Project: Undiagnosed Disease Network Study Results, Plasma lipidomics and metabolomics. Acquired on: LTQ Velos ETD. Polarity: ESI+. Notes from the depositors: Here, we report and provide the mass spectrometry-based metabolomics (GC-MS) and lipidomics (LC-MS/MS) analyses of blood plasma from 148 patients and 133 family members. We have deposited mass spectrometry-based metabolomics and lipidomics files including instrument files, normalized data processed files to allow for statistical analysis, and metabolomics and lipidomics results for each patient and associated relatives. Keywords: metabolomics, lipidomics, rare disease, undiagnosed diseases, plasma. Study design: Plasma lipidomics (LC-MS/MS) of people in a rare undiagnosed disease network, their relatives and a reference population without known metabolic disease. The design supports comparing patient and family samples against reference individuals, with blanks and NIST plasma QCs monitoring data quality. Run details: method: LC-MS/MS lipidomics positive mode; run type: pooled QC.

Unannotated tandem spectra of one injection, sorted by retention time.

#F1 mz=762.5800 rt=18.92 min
183.9742:999 185.9856:608 184.9852:525 186.9945:142

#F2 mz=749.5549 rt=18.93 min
390.2429:999 391.2272:859 360.1824:394 184.0830:391 359.2693:384 388.2964:326 620.8547:294 731.5535:266 389.3049:225 733.3090:128 740.0012:121 609.3945:117 502.4808:102 479.1631:92 625.6134:87 730.4707:87 719.8372:58

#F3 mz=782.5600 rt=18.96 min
723.4116:999 722.4276:699 183.9536:423 599.4975:192 598.4298:176 597.5152:52 721.5426:52

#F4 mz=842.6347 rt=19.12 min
184.0731:999 659.4994:358 146.9817:149 637.5178:97 783.4860:56

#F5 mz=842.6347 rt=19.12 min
783.4332:999 784.6433:979 659.4890:119 810.6342:111 184.0327:82

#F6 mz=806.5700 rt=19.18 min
623.5013:999 747.4936:639 146.9818:514 806.5671:396 601.5197:282 184.0733:185

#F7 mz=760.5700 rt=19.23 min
184.0226:999 185.0139:282 186.0005:107

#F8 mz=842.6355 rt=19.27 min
783.3936:999 784.5142:886 810.5358:192 659.3724:143 782.3750:47 183.9650:42 776.6132:41

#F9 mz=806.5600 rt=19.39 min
623.5016:999 747.4940:620 146.9819:456 806.5673:378 601.5199:258 184.0735:66

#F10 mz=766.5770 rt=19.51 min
184.0163:999 625.4442:439 526.2700:124

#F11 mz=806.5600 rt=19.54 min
623.5013:999 747.4937:510 146.9818:490 601.5197:287 806.5670:261 184.0735:51

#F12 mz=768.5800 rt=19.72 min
183.9965:999 185.0143:188 627.5328:179 709.3745:133 527.3511:65 186.0182:63

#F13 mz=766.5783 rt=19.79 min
625.4339:999 183.9922:251 706.4327:108 707.4256:73

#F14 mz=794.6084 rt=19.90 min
735.5182:999 184.0500:838 611.5217:238 734.8213:109

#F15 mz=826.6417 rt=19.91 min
767.4614:999 794.5882:509 768.4604:475 603.5856:207 462.3916:185 643.5453:161 808.6822:142 741.4277:138 682.7171:134 464.3971:121 629.3927:115 184.1131:109 506.5962:72 783.7579:69 544.2358:65 685.5670:63 807.3901:60 463.4131:59 602.9729:58 792.6317:53 791.5890:52 403.3500:50

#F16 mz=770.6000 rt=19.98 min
184.0063:999 184.9893:246 185.9927:102

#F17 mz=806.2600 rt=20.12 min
237.0795:999 239.0760:266 238.0800:252 184.0733:160 623.5017:125 146.9818:68 311.0984:54

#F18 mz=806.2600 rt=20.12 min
757.0975:999 747.4497:339 237.0496:138 623.4708:101 239.0750:50 238.1047:48

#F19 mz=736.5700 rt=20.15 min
184.0733:999 185.0769:246 186.0777:102

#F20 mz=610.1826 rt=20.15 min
355.0701:999 221.0844:315 285.0098:205 281.0513:201 400.9847:162 149.0449:153 299.0618:143 415.0370:110 266.9990:100 239.0952:93 418.9951:45

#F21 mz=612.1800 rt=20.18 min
357.0676:999 355.0700:671 356.0705:452 221.0844:352 149.0448:224 285.0097:209 402.9820:192 281.0511:162 287.0066:145 223.0807:136 417.0354:128 283.0482:127 299.0616:125 239.0949:108 222.0853:104 301.0586:98 266.9989:90 282.0515:84 286.0099:77 147.0657:70 268.9956:64 401.9865:63

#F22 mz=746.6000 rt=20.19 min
183.9861:999 703.3760:360 184.9756:229 185.9523:69 605.3904:51

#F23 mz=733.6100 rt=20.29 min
184.0733:999 185.0768:261 186.0777:106

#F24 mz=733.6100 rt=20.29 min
184.0653:999 185.0356:252 715.7224:143 185.9981:95

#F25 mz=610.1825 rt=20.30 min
355.0699:999 221.0844:322 285.0096:199 281.0512:189 400.9845:162 149.0449:155 299.0616:133 415.0367:112 266.9990:107 239.0951:102 147.0657:50 418.9946:44

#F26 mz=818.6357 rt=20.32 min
760.5682:999 759.5040:253 184.0105:174 758.3563:44

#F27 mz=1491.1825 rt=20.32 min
943.5952:999 760.4985:877 731.5197:537 774.5249:88

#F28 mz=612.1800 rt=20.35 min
356.9873:999 354.9796:574 355.9941:384 372.7950:81 578.9794:64 594.9448:56 281.0959:41 282.9710:40

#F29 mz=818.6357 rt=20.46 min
760.5999:999 184.0596:262 759.6055:183

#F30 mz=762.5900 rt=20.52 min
184.0175:999 185.0212:286 185.9997:122
